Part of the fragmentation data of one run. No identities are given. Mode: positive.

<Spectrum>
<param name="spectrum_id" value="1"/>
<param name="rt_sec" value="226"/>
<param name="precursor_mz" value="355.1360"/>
<peak_mz>143.082 125.075 112.111 143.092 213.095 274.081 144.082 173.075 81.040 255.136 206.102 137.059 273.094 294.117</peak_mz>
<intensity>999 459 363 254 236 228 207 207 191 178 172 159 159 159</intensity>
</Spectrum>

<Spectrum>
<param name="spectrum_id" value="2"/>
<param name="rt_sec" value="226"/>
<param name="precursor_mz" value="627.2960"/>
<peak_mz>417.231 371.146 196.077 370.988 352.151 164.802 391.102 343.324 394.039 516.630 303.089 596.273 610.307 451.243</peak_mz>
<intensity>999 480 460 382 372 353 333 323 323 313 294 294 294 284</intensity>
</Spectrum>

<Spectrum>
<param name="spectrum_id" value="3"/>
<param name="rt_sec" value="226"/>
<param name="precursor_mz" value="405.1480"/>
<peak_mz>226.157 170.157 343.183 225.095 305.161 260.150 231.108 130.056 319.084 359.160 388.166 129.066 324.149 100.116</peak_mz>
<intensity>999 964 896 666 654 608 597 574 574 540 494 471 448 436</intensity>
</Spectrum>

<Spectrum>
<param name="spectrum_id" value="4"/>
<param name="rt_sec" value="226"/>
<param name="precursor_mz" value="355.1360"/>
<peak_mz>143.088 143.079 213.088 125.069 254.882 256.068 355.133 112.108 229.106 213.106 279.122 119.051 176.081 214.096</peak_mz>
<intensity>999 695 407 399 390 214 195 190 190 164 156 153 150 150</intensity>
</Spectrum>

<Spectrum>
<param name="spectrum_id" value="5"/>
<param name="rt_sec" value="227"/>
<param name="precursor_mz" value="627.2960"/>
<peak_mz>380.190 499.386 531.785 570.284 440.721 600.773 528.271 475.969 241.084 400.200 496.141 214.094 274.070 348.151</peak_mz>
<intensity>999 920 746 634 571 571 523 492 476 476 476 460 460 460</intensity>
</Spectrum>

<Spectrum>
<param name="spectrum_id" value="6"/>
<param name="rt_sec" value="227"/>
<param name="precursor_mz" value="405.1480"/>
<peak_mz>231.084 225.088 84.088 305.166 178.067 257.098 139.030 173.093 132.070 112.112 238.099 387.092 77.039 195.087</peak_mz>
<intensity>999 820 781 743 705 679 666 666 628 551 551 513 474 474</intensity>
</Spectrum>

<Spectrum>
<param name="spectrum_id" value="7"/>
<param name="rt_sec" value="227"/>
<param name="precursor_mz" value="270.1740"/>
<peak_mz>112.114 210.091 147.057 113.122 165.073 134.069 85.086 105.070 181.069 107.089 83.085 153.074 210.145 217.117</peak_mz>
<intensity>999 210 141 128 126 120 117 117 112 108 107 95 92 92</intensity>
</Spectrum>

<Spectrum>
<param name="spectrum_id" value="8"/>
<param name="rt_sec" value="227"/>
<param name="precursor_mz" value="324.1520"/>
<peak_mz>112.114 195.067 83.063 213.090 250.176 113.073 151.030 207.066 197.110 242.124 201.134 215.118 153.056 110.063</peak_mz>
<intensity>999 178 136 112 100 98 92 90 87 86 84 81 78 77</intensity>
</Spectrum>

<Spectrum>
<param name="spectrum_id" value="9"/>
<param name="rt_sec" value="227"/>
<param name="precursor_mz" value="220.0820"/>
<peak_mz>142.066 115.053 129.067 188.133 116.061 140.063 157.065 77.038 91.056 116.066 116.054 115.058 178.075 81.035</peak_mz>
<intensity>999 655 491 327 318 292 256 221 221 210 197 193 190 150</intensity>
</Spectrum>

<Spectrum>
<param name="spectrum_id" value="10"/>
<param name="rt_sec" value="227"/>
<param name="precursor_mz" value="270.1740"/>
<peak_mz>112.112 112.119 132.114 81.076 210.091 83.084 135.066 234.157 241.061 196.060 254.168 214.088 253.024 253.099</peak_mz>
<intensity>999 329 186 184 148 143 140 128 128 120 117 115 112 110</intensity>
</Spectrum>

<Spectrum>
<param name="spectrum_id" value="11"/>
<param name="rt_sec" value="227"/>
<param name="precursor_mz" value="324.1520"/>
<peak_mz>112.112 195.064 95.067 111.112 207.135 83.088 257.088 224.072 311.136 306.207 307.110 149.071 114.090 121.064</peak_mz>
<intensity>999 274 120 98 98 96 94 91 91 88 77 74 67 66</intensity>
</Spectrum>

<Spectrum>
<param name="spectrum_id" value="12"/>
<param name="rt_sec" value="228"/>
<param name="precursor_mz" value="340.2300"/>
<peak_mz>213.197 100.113 322.250 196.169 114.091 226.190 226.201 223.144 209.164 323.257 210.153 195.190 143.122 101.122</peak_mz>
<intensity>999 677 547 313 170 169 124 109 90 70 61 54 51 46</intensity>
</Spectrum>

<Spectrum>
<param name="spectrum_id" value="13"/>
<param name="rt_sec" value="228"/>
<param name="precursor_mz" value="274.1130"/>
<peak_mz>107.051 151.075 121.071 121.064 119.052 229.094 122.067 93.077 147.045 192.095 119.060 77.039 130.074 175.045</peak_mz>
<intensity>999 325 241 152 131 117 111 108 99 95 92 86 86 83</intensity>
</Spectrum>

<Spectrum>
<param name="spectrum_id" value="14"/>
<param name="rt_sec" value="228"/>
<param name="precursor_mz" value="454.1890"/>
<peak_mz>419.183 263.083 309.153 188.072 393.111 166.096 121.111 347.140 341.150 227.178 263.141 409.178 410.062 416.716</peak_mz>
<intensity>999 977 673 550 550 494 483 471 460 449 449 438 427 415</intensity>
</Spectrum>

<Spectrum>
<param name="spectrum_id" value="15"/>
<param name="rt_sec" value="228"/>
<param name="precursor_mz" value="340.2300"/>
<peak_mz>213.196 322.251 100.113 196.170 209.167 226.189 114.089 210.150 114.098 126.092 223.144 323.246 226.204 214.204</peak_mz>
<intensity>999 687 641 385 170 127 107 97 85 63 46 39 38 35</intensity>
</Spectrum>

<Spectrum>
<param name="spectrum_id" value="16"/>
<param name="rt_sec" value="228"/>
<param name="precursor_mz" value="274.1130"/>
<peak_mz>107.050 121.066 175.041 151.078 79.057 119.052 93.074 136.075 97.080 158.059 91.059 147.052 141.079 117.073</peak_mz>
<intensity>999 464 281 275 116 110 85 54 50 50 45 45 44 42</intensity>
</Spectrum>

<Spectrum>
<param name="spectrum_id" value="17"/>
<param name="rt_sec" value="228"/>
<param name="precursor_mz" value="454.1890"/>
<peak_mz>391.122 186.067 194.063 362.167 138.062 310.256 365.164 322.112 280.088 237.202 396.232 241.155 317.114 344.252</peak_mz>
<intensity>999 907 747 701 643 597 565 563 505 494 459 448 368 368</intensity>
</Spectrum>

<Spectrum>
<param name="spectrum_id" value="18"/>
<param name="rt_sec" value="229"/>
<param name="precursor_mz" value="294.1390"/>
<peak_mz>162.056 134.059 167.073 116.048 163.041 106.065 107.048 163.057 134.069 163.066 116.052 201.132 83.086 195.079</peak_mz>
<intensity>999 313 250 240 231 204 174 146 143 128 94 88 87 75</intensity>
</Spectrum>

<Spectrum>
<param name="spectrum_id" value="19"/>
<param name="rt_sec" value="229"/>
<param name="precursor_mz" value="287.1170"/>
<peak_mz>173.079 184.082 206.124 183.091 174.086 110.097 187.084 167.055 112.112 259.158 143.122 99.078 213.092 227.049</peak_mz>
<intensity>999 126 118 99 97 95 87 81 75 70 66 64 64 64</intensity>
</Spectrum>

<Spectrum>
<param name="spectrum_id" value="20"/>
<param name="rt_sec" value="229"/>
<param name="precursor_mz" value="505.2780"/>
<peak_mz>437.234 437.246 367.060 248.143 459.222 253.100 247.123 283.050 177.120 310.129 363.132 460.205 489.175 293.164</peak_mz>
<intensity>999 736 540 504 447 390 379 307 265 229 229 218 208 203</intensity>
</Spectrum>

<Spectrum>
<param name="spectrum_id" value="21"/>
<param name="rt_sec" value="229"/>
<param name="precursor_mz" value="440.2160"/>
<peak_mz>341.263 340.261 214.148 308.083 181.054 422.135 206.042 209.096 298.124 152.043 397.225 245.139 367.999 137.070</peak_mz>
<intensity>999 777 543 506 493 493 481 444 419 407 407 395 395 382</intensity>
</Spectrum>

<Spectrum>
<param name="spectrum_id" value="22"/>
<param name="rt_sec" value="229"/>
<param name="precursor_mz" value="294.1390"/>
<peak_mz>162.055 134.062 167.076 106.063 116.050 163.039 195.095 107.050 194.082 163.055 195.070 135.044 123.048 167.069</peak_mz>
<intensity>999 469 187 181 157 144 115 100 86 78 74 59 47 46</intensity>
</Spectrum>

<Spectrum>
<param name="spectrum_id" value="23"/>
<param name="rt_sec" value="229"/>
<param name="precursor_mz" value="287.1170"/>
<peak_mz>173.083 159.021 213.090 205.060 119.050 120.050 161.082 212.143 270.194 188.059 211.120 255.109 145.104 187.009</peak_mz>
<intensity>999 286 197 163 160 150 150 143 133 129 126 123 112 112</intensity>
</Spectrum>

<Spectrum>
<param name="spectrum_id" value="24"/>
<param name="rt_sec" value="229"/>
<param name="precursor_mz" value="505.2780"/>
<peak_mz>437.241 375.129 363.178 293.151 470.185 364.255 378.184 459.215 438.250 446.697 487.271 390.183 155.071 200.169</peak_mz>
<intensity>999 218 193 178 162 153 138 135 132 126 123 104 101 101</intensity>
</Spectrum>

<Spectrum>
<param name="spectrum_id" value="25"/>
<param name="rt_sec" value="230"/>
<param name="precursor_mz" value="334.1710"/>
<peak_mz>252.124 234.118 206.116 170.095 253.118 253.128 150.105 69.044 317.170 188.048 147.086 179.100 170.103 172.122</peak_mz>
<intensity>999 240 61 59 53 51 40 35 34 31 30 29 28 27</intensity>
</Spectrum>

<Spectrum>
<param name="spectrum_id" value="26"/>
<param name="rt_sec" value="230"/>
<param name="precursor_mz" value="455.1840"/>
<peak_mz>350.210 437.205 324.282 373.165 455.178 111.063 231.196 306.056 438.266 258.154 195.087 241.165 268.094 205.113</peak_mz>
<intensity>999 775 758 741 724 706 706 689 672 655 638 586 586 568</intensity>
</Spectrum>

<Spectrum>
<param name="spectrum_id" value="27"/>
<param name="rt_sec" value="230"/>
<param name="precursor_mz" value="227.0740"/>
<peak_mz>145.018 139.061 139.050 210.125 117.040 189.042 138.050 128.064 153.073 195.108 121.996 161.074 100.990 182.100</peak_mz>
<intensity>999 490 395 319 285 282 279 245 227 193 190 190 172 169</intensity>
</Spectrum>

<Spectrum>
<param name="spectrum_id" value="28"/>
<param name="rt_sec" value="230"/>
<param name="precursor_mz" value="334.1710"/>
<peak_mz>252.125 234.117 253.127 206.123 316.200 107.048 229.026 234.135 235.112 112.111 191.113 234.186 188.116 176.021</peak_mz>
<intensity>999 320 126 115 77 44 44 42 39 37 37 35 34 33</intensity>
</Spectrum>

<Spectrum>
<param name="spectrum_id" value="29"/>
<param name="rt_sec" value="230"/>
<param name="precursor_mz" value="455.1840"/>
<peak_mz>314.134 281.198 437.153 244.076 242.143 259.147 162.092 321.181 322.095 365.235 253.063 388.120 72.082 164.132</peak_mz>
<intensity>999 933 866 783 749 700 683 616 600 550 533 533 516 516</intensity>
</Spectrum>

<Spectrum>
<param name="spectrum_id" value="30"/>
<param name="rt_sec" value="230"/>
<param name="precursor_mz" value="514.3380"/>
<peak_mz>100.115 409.180 221.147 408.192 133.093 452.114 385.217 101.115 214.148 338.133 432.260 435.183 186.115 86.099</peak_mz>
<intensity>999 100 95 90 88 81 74 68 65 59 57 56 54 52</intensity>
</Spectrum>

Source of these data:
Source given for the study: cover crops
Preparation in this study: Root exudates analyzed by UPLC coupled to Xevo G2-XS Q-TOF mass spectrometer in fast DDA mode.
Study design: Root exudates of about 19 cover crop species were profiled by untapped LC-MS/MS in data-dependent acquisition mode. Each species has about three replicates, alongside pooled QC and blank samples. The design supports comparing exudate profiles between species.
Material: root exudate
Title: CoverCrop RootExudates LCMS/MS DDA
